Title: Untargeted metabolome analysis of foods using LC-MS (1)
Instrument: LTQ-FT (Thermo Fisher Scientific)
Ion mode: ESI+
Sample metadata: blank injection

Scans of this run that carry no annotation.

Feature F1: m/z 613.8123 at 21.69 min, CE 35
              mass  RelativeIntensity
          339.6531               1000

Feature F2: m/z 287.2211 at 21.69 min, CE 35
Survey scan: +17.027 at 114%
              mass  RelativeIntensity
          272.3068                120
          269.1646               1000
          259.2505                 96
          242.1613                138
          239.8247                138
          229.1432                155
          224.9916                278
          223.0561                 94
          207.1689                130
          205.2070                141
          199.0078                259
          186.9983                152
          174.9903                188
          163.1815                271

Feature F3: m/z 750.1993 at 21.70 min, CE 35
              mass  RelativeIntensity
          692.9025               1000

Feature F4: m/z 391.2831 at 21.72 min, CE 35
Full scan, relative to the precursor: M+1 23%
              mass  RelativeIntensity
          375.2112                 61
          374.1094                122
          370.9500                 50
          368.7938                112
          364.0658                 67
          346.3055                106
          320.2595                 71
          279.9873                199
          278.7229                277
          185.0506                110
          167.9718                151
          149.8829                390
          149.0521               1000
          112.9628                 88

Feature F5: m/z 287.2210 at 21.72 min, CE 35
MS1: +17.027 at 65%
              mass  RelativeIntensity
          270.1506                276
          269.0843               1000
          246.7764                 68
          246.1406                144
          225.0741                875
          223.0956                245
          211.0632                 72
          207.1880                100
          199.1830                119
          189.0295                 89
          177.0727                 55

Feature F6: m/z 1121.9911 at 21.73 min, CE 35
              mass  RelativeIntensity
         1073.9736                 65
         1035.5300                 66
          990.9729                153
          990.2373               1000
          891.6035                175
          890.2573                125
          878.1967                294
          779.0794                137
          778.1729                345
          766.3822                 64
          737.8834                 89
          678.3159                 83
          654.0355                 84
          555.1024                 85

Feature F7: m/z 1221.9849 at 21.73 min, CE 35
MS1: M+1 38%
              mass  RelativeIntensity
         1090.9860                139
         1090.1030               1000
          991.2042                172
          990.0509                354
          979.0310                 70
          978.1130                 94
          891.2094                 41
          890.0934                 68
          878.1997                158
          866.0732                 77
          778.2375                 72
          766.1481                 86
          655.1549                 48
          532.4442                 76

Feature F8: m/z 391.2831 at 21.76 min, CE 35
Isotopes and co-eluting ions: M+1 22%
              mass  RelativeIntensity
          377.1409                131
          375.1971                476
          374.0098                489
          365.0530                 99
          364.3062                 96
          346.8409                298
          338.3245                112
          303.0607                107
          290.1057                172
          279.8852               1000
          167.9612                199
          166.9449                364
          149.9789                569
          149.0049                828

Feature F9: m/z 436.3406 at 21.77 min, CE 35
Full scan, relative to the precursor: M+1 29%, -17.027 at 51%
              mass  RelativeIntensity
          418.8890                 69
          394.6737                 31
          391.8320                 39
          390.9348               1000
          381.2966                 52
          348.0955                 50
          279.1093                 60
          256.9786                 20
          204.1150                 44
          148.9322                 26

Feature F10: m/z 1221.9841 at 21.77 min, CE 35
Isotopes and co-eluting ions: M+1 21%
              mass  RelativeIntensity
         1091.0790                189
         1089.9775               1000
          990.9128                 82
          990.0010                540
          978.0621                244
          890.1423                314
          879.3236                121
          878.1063                125
          866.2603                 92
          858.1315                 38
          765.6539                 30
          749.4069                 46
          666.0883                 30
          566.0912                 34

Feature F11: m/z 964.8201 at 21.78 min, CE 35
              mass  RelativeIntensity
          963.1871                317
          921.8933                199
          920.4311               1000

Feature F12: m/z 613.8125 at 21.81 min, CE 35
              mass  RelativeIntensity
          596.8288                572
          586.8657                528
          521.0108                428
          486.9093                200
          483.3428                298
          477.4335               1000
          454.9615                606
          414.3869                651
          267.8385                290
          264.7745                151
          218.8412                183

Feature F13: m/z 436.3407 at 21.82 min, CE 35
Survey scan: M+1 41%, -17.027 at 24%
              mass  RelativeIntensity
          413.9441                 26
          394.8306                113
          391.1752               1000
          380.2848                 44
          308.9181                 38
          265.2131                 42
          260.1434                 56
          253.3070                 40

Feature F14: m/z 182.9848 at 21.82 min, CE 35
              mass  RelativeIntensity
          159.7928                 27
          141.8576               1000

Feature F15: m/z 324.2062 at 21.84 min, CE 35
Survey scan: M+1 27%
              mass  RelativeIntensity
          268.1866               1000
          212.0953                 26

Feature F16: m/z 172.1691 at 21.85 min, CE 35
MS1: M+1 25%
              mass  RelativeIntensity
          155.0274                 39
          130.8855               1000
          125.9794                 27
          112.9069                 46

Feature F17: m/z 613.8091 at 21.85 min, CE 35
              mass  RelativeIntensity
          597.0408                366
          595.4608                933
          577.5899                886
          548.1891               1000
          531.4477                675
          455.1887                238
          399.2223                603

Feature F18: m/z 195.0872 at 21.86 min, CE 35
              mass  RelativeIntensity
          176.9156                 93
          154.0744                 45
          151.0954                 28
          137.9886               1000
          132.9969                152
           88.9806                 66

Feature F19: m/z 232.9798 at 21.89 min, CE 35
              mass  RelativeIntensity
          217.9173                101
          215.0486                 24
          209.8676                123
          191.8721               1000
          176.9151                 22

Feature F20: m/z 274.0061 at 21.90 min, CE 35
              mass  RelativeIntensity
          257.1552                306
          250.8862                832
          233.0292                305
          232.2821                943
          230.1553                311
          227.8372               1000
          226.1107                174
          185.9849                138
          150.1255                164
          149.1873                144
          147.0370                546

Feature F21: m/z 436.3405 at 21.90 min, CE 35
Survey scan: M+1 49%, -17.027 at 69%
              mass  RelativeIntensity
          419.0631                155
          417.8275                 71
          391.2503               1000
          381.3965                 45
          347.2396                101
          260.1536                 38
          149.1140                 94

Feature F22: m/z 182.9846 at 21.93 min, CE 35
              mass  RelativeIntensity
          165.0176                 23
          159.7254                 21
          141.9213               1000

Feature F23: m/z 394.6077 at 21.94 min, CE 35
              mass  RelativeIntensity
          384.7547                252
          377.3042                359
          349.3817                506
          338.9268                375
          336.3573               1000
          282.0472                360
          241.9857                484

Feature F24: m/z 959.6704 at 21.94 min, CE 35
              mass  RelativeIntensity
          941.5676                566
          898.4871               1000
          347.2482                926

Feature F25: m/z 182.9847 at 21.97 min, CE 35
              mass  RelativeIntensity
          141.8492               1000

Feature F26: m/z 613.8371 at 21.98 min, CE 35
              mass  RelativeIntensity
          596.3347                513
          595.4285                476
          572.8947                840
          554.9644               1000
          464.1270                826
          454.8502                264
          358.1819                750
          317.1580                165

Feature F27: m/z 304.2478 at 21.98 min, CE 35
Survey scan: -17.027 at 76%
              mass  RelativeIntensity
          280.8024                175
          276.9256                118
          263.9295                110
          263.0110               1000
          232.0575                130
          219.0021                123
          201.1566                 31
          199.0708                 70
          163.8357                138
          111.0680                156

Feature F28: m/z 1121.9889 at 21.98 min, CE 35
              mass  RelativeIntensity
         1086.6292                112
          991.6133                126
          990.9551                264
          990.1140               1000
          891.3722                180
          890.1759                173
          880.1204                260
          878.2609                114
          845.5278                204
          778.1265                444
          654.1071                 88
          625.5601                220
          554.2070                114
          320.9087                111

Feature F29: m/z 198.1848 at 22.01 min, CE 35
              mass  RelativeIntensity
          181.0234                157
          179.9043                322
          163.0560                155
          139.0490                167
          127.9001                501
          120.9358                207
          111.0121                237
          106.9048                574
          100.1185                249
           97.0133                790
           94.9845                206
           92.9371                423
           82.9917               1000
           67.0026                198

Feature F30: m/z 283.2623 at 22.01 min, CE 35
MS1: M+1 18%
              mass  RelativeIntensity
          265.2335               1000
          254.9501                 85
          247.2250                488
          242.0324                 55
          241.1339                172
          223.0713                104
          177.0311                167
          165.2009                 40
          163.1449                 92
          149.0724                188
          135.0742                158
          132.8333                133
          122.9576                 48
          109.0440                 69

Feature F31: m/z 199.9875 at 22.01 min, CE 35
              mass  RelativeIntensity
          182.0612                 48
          180.7890                 21
          158.9684               1000
           89.0569                 23

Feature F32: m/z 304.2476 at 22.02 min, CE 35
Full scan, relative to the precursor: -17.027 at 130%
              mass  RelativeIntensity
          286.9329               1000
          286.0803                242
          280.7286                 70
          276.9145                 36
          263.9697                124
          262.9230                432
          258.8449                144
          258.0710                 32
          256.1279                 62
          248.2455                 21
          241.0172                 30
          198.9322                 86

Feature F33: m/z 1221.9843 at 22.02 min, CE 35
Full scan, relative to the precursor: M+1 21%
              mass  RelativeIntensity
         1091.1573                120
         1090.0507               1000
         1070.2333                 59
          991.1217                246
          990.0098                768
          979.0542                 92
          978.1820                336
          879.1993                 91
          878.0660                277
          867.2554                117
          857.8793                 75
          779.3396                134
          778.1044                111
          766.3251                203

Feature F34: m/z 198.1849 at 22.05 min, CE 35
              mass  RelativeIntensity
          180.0102                350
          163.0419                257
          156.8562                729
          141.9240                299
          124.0658                185
          111.1321                297
          106.9769                673
           99.9007                384
           96.9282               1000
           94.9880                642
           92.9971                521
           83.0083                489
           77.0863                139
           67.0738                194

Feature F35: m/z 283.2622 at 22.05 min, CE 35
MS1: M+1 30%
              mass  RelativeIntensity
          265.1904               1000
          247.1227                264
          241.9268                118
          241.1918                115
          227.1824                 44
          213.2466                 46
          177.1663                193
          165.1487                 68
          163.0063                 52
          156.9411                 53
          151.0600                 45
          149.1162                 62
          132.8277                 81
           95.0905                 42

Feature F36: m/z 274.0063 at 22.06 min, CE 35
              mass  RelativeIntensity
          246.2870                209
          245.1624                298
          244.1212                202
          238.1260                133
          233.0356               1000
          231.9685                183
          230.8732                141
          228.8268                915
          227.9037                744
          211.2348                228
          210.2255                375
          206.0430                176
          149.0268                130
           95.0376                212

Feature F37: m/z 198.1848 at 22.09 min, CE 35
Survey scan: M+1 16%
              mass  RelativeIntensity
          180.1705                587
          163.1357                276
          157.1117                427
          156.1524                234
          128.1464                215
          110.9934                277
          106.9224                574
          100.0377                328
           97.0560                642
           94.8683                243
           93.0035                380
           82.8768               1000
           81.0081                188
           78.9710                207

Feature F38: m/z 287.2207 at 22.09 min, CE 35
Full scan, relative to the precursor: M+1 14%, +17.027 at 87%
              mass  RelativeIntensity
          270.0772                 80
          269.1211               1000
          259.7287                179
          243.1727                 88
          242.1851                 92
          240.9884                434
          231.2265                101
          225.0503                203
          222.9902                167
          213.9687                 60
          189.0067                 54
          177.0342                 93
          134.8310                 77
           99.0716                 63

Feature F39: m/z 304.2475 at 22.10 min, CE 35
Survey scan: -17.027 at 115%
              mass  RelativeIntensity
          286.7189               1000
          283.8499                 62
          280.8146                132
          276.1308                 91
          264.0326                107
          262.8615                549
          258.8027                188
          257.9471                 22
          230.0891                 25
          227.1762                 30
          226.2725                 41
          216.1671                 32
          209.1666                 51
          199.1483                 31

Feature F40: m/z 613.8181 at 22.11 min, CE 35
              mass  RelativeIntensity
          595.3065                276
          567.9694               1000
          455.4559                102
          360.0678                163
          357.8671                140
          292.2094                182

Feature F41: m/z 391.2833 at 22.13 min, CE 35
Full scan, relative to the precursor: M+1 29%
              mass  RelativeIntensity
          352.9757                 75
          351.2965                176
          339.0576                104
          313.3232                 84
          308.1089                 93
          307.3637                 81
          286.1489                 82
          279.9648                499
          279.0699                201
          262.0257                210
          261.1602                330
          167.0708                446
          150.0360                325
          148.9003               1000

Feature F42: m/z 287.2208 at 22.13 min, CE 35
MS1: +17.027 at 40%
              mass  RelativeIntensity
          270.3043                695
          269.2572               1000
          260.2699                165
          259.3151                722
          251.1453                532
          245.9451                527
          225.1539                210
          187.2209                267
          183.1363                316
          175.0393                227
          162.1733                369
          160.9403                207
          124.9948                238
          118.9763                161

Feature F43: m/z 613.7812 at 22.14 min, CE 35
              mass  RelativeIntensity
          595.8386                309
          582.4286                210
          572.7862                141
          569.9277                252
          559.6539                177
          524.5067               1000
          455.2405                157
          357.1332                313
          327.2262                603

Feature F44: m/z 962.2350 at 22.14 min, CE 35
              mass  RelativeIntensity
          873.4625                669
          626.9072               1000

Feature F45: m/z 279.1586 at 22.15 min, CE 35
              mass  RelativeIntensity
          261.1314                104
          251.2301                 59
          243.2297                 58
          237.9752                 48
          234.9423                 74
          229.2867                 22
          223.0058                 28
          216.9487                 20
          204.8320               1000
          166.8779                116
          148.8824                140
          135.0259                 31
          119.0870                 47
          108.9645                 27

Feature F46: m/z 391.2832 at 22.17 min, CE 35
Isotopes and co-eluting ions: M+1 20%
              mass  RelativeIntensity
          373.9175                155
          357.2958                130
          351.2180                112
          346.1576                 32
          332.9857                 64
          279.8919                810
          279.0085                336
          275.8284                 96
          262.1491                 37
          192.8887                 36
          167.9460                286
          166.9710                243
          150.0627                438
          148.9555               1000

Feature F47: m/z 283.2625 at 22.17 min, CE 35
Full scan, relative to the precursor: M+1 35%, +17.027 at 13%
              mass  RelativeIntensity
          265.2249               1000
          248.1198                 46
          247.1406                338
          242.0389                136
          241.1517                156
          236.9796                 56
          213.1721                 49
          205.2541                 34
          177.0692                115
          151.0697                 40
          149.1586                107
          137.1815                 47
          134.9773                156
          132.8645                103

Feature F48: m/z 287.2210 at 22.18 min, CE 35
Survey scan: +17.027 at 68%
              mass  RelativeIntensity
          270.1571                307
          269.1940               1000
          255.0353                238
          245.8032                288
          242.9126                138
          241.1046                322
          224.8544                436
          223.1187                 90
          214.1488                 59
          198.9990                463
          180.0742                 78
          160.9601                 94
          130.9630                 68
          124.9474                166

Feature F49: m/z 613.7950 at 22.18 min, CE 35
              mass  RelativeIntensity
          590.9527                387
          587.5472                863
          584.9719                112
          561.9661                360
          550.1798                159
          527.0070                300
          521.9424                172
          506.8882                118
          491.9812               1000
          466.0607                137
          455.1282                136
          408.1995                198
          324.1602                160
          287.1953                154

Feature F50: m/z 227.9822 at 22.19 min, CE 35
              mass  RelativeIntensity
          210.0520                 39
          193.0826                 21
          186.9278               1000

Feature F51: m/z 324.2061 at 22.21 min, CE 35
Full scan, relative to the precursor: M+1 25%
              mass  RelativeIntensity
          268.1708               1000
          212.1613                 22

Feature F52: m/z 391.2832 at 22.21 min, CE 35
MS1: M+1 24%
              mass  RelativeIntensity
          374.3814                122
          367.1974                 41
          363.7662                 83
          350.9702                 52
          346.0995                 33
          294.3144                 61
          280.0826               1000
          279.0648                290
          261.2952                169
          260.1669                137
          167.9343                243
          166.9111                350
          149.9960                874
          148.9731                858

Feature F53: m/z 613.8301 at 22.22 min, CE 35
              mass  RelativeIntensity
          588.6622                243
          577.8268                506
          575.4160                692
          555.1994                625
          549.6246               1000
          473.3894                182
          455.4691                197
          426.9825                211
          356.9986                270
          271.7107                168
          212.8535                269

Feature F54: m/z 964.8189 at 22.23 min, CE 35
              mass  RelativeIntensity
          946.6248               1000
          907.3316                647
          691.2136                765
          655.0894                594
          357.1739                465

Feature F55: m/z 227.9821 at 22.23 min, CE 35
              mass  RelativeIntensity
          210.0126                 38
          186.8567               1000
          185.2350                 23

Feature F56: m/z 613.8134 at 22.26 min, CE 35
              mass  RelativeIntensity
          595.6810                862
          448.0103               1000

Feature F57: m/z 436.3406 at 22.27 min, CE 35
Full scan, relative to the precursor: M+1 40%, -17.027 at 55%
              mass  RelativeIntensity
          418.2290                 95
          415.9973                113
          412.0915                 73
          395.0713                143
          391.3508               1000
          390.6877                708
          387.3115                 84
          372.7545                 49
          337.9615                 55
          279.1572                 68
          273.8991                 66

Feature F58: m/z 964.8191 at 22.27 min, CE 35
              mass  RelativeIntensity
          463.0749               1000

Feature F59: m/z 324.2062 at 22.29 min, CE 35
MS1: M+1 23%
              mass  RelativeIntensity
          268.1342               1000
          212.1409                 23

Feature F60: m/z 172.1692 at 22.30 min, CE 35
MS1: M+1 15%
              mass  RelativeIntensity
          155.0710                 40
          154.0643               1000
          144.1376                114
          109.0520                 49
           72.0764                170

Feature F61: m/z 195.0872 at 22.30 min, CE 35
              mass  RelativeIntensity
          176.8819                102
          174.0129                 25
          163.1449                 31
          151.0727                 63
          137.9805               1000
          133.0412                146
          109.9189                 28
           88.9964                 70

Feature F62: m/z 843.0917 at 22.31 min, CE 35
              mass  RelativeIntensity
          830.1179               1000
          807.1224                540
          804.6971                360

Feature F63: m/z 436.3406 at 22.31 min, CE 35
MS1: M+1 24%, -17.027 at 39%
              mass  RelativeIntensity
          419.1269                 97
          417.4200                168
          400.0026                 41
          395.3597                 77
          390.9830               1000
          381.3132                 25
          260.7163                 24
          176.1961                 24

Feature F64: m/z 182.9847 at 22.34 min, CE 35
              mass  RelativeIntensity
          141.8265               1000

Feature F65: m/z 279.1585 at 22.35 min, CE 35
              mass  RelativeIntensity
          261.1205                 80
          238.0182                 92
          237.1747                 61
          222.8004                 61
          204.8925               1000
          185.0753                 29
          177.2031                 26
          149.0846                214

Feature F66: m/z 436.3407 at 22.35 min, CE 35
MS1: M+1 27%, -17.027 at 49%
              mass  RelativeIntensity
          426.7781                 59
          418.1833                 45
          414.2120                 26
          405.3711                 96
          391.0704               1000
          380.9506                 53
          375.6953                101
          366.4502                 65
          328.2549                 87
          278.8672                 35
          263.2091                 24
          261.0661                 32
          259.9840                 70
          148.8860                 45

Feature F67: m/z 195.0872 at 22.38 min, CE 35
              mass  RelativeIntensity
          176.9172                131
          163.0994                 53
          154.9893                 23
          153.9251                 68
          151.1108                 85
          137.9668               1000
          133.0105                139
           88.9164                 76

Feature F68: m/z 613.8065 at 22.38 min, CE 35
              mass  RelativeIntensity
          595.9674                496
          595.2237                256
          578.0421               1000
          570.3965                355
          522.8578                693
          473.5564                877

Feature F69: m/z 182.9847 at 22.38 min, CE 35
              mass  RelativeIntensity
          165.0991                 26
          141.8516               1000

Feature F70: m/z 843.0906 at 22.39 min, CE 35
              mass  RelativeIntensity
          824.8362                390
          798.3505                273
          788.9196                180
          774.9773               1000
          696.5262                647
          643.4721                527

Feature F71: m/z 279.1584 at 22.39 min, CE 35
              mass  RelativeIntensity
          262.0536                 24
          261.1960                125
          204.9505               1000
          204.2050                166
          202.8566                 38
          166.9612                180
          149.0605                113

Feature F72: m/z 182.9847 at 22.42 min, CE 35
              mass  RelativeIntensity
          141.8575               1000

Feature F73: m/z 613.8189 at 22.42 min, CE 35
              mass  RelativeIntensity
          595.6965               1000
          585.1883                354
          567.5942                282
          553.8505                111
          427.2480                183
          358.1614                738
          323.1817                 90
          308.8478                152

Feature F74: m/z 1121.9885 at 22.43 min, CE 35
              mass  RelativeIntensity
          991.0886                307
          990.1074               1000
          970.0667                148
          890.0128                421
          879.6061                137
          878.1700                195
          789.7435                 89
          778.0919                108
          767.1382                 44
          758.1533                 67
          746.2515                 44
          677.9564                 45
          666.2458                159
          554.9215                 68

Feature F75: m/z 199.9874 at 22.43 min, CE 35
              mass  RelativeIntensity
          182.0716                 28
          158.9121               1000

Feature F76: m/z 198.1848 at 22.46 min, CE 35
              mass  RelativeIntensity
          181.0186                211
          180.0888                958
          163.0225                351
          134.9735                199
          128.0630                263
          121.0750                428
          114.1305                393
          111.0104                476
          100.0130                313
           96.9186               1000
           94.9721                437
           92.9816                382
           85.8942                255
           83.0142                831

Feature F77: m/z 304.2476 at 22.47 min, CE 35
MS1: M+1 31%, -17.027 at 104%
              mass  RelativeIntensity
          295.7037                 38
          291.9680                 30
          286.7206               1000
          281.8548                 21
          280.7009                 81
          273.7461                 35
          263.9828                 70
          262.9087                411
          258.9273                 58
          258.2000                 96
          244.1008                 35
          230.2878                 57
          199.0595                 51

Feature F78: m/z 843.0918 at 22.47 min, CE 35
              mass  RelativeIntensity
          825.9317                 93
          824.8611                122
          820.1564               1000
          800.5278                137
          789.0203                636
          784.8505                203

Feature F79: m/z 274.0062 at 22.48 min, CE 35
              mass  RelativeIntensity
          265.0835                345
          262.7166                245
          259.0803                343
          256.0697                705
          245.7524                302
          243.1057                331
          238.9545                336
          229.9473                729
          227.9351               1000
          218.2530                146
          215.2479                186
          193.1040                402
          191.1885                653
          147.1869                173

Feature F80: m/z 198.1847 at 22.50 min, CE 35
              mass  RelativeIntensity
          180.0328                427
          156.8545               1000
          135.1189                151
          125.0313                241
          120.9734                434
          114.0217                405
          110.9911                167
          107.0120                259
           99.9667                231
           97.0591                445
           95.0227                137
           93.0739                276
           80.8676                296
           68.9153                136

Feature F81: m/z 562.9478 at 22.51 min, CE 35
              mass  RelativeIntensity
          554.3755                263
          545.3695                999
          532.6451                536
          531.2914                674
          488.8627               1000
          442.8843                318
          434.8222                251
          255.1134                380

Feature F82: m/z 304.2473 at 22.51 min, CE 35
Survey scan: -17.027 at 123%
              mass  RelativeIntensity
          292.3634                 65
          286.8691               1000
          286.0734                202
          281.1423                232
          275.7777                 28
          262.8767                801
          258.9442                 85
          257.7930                 31
          241.7301                 48
          240.0848                 78
          231.7620                 26
          218.9142                 31
          199.1603                159
          182.8860                 22

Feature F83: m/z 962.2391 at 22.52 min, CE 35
              mass  RelativeIntensity
          944.3382               1000
          943.3808                156
          921.7687                324

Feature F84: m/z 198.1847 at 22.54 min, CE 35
              mass  RelativeIntensity
          180.0899                374
          163.1948                267
          156.9623                316
          127.9738                362
          121.0483                425
          113.9980                342
          110.9998                668
          107.0035                629
          100.0046                331
           97.0449               1000
           94.9943                344
           93.0023                479
           82.9994                809
           80.9434                599

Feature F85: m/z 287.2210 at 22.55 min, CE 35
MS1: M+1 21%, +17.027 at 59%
              mass  RelativeIntensity
          270.2648                392
          269.1994               1000
          246.1373                135
          239.2464                111
          225.0815                868
          222.9693                511
          214.0718                225
          198.9997                 81
          186.9053                 86
          175.2029                375
          173.1775                 98
          135.0007                 75
          122.8865                105
           99.0187                217

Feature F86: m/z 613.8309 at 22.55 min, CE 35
              mass  RelativeIntensity
          609.5986                380
          607.2779                362
          596.4115                585
          595.3356                184
          571.3364                 85
          455.2233               1000
          420.4770                 66
          309.3832                154
          282.1860                141

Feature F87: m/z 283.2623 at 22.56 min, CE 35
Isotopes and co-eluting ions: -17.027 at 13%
              mass  RelativeIntensity
          267.1349                 82
          265.2167               1000
          253.0425                 37
          241.9430                 61
          241.2755                122
          213.1612                 65
          199.0672                 54
          177.0859                118
          155.0198                 35
          137.0466                 51
          135.0819                110
          132.9300                 79
          120.8968                 48
          109.0768                 45

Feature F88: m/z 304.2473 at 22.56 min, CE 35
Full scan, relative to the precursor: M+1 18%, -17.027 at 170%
              mass  RelativeIntensity
          294.7677                124
          292.0621                 92
          286.7106               1000
          282.0020                 62
          275.8859                 39
          269.0443                 32
          266.0635                 37
          263.9521                204
          262.9259                773
          258.9627                128
          258.1818                 47
          246.0734                 45
          243.8363                 42
          199.0451                 71

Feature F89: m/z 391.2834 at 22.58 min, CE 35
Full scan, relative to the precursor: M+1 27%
              mass  RelativeIntensity
          374.9594                109
          363.7260                 57
          355.9145                 97
          346.9066                 70
          279.8605                301
          260.0793                104
          167.0485                235
          149.9858                152
          149.0958               1000

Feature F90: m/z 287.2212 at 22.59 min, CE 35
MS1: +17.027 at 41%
              mass  RelativeIntensity
          275.9748               1000
          264.9265                127
          259.1437                 60
          245.1665                198
          242.1695                115
          241.1732                161
          222.7937                129
          215.2527                 93
          213.2690                 60
          162.8657                253

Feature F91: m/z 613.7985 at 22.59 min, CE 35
              mass  RelativeIntensity
          604.3592                656
          595.8386                992
          585.7308               1000
          569.5604                147
          496.6991                 63
          454.9209                391
          415.3419                282
          397.3160                127
          221.0463                460
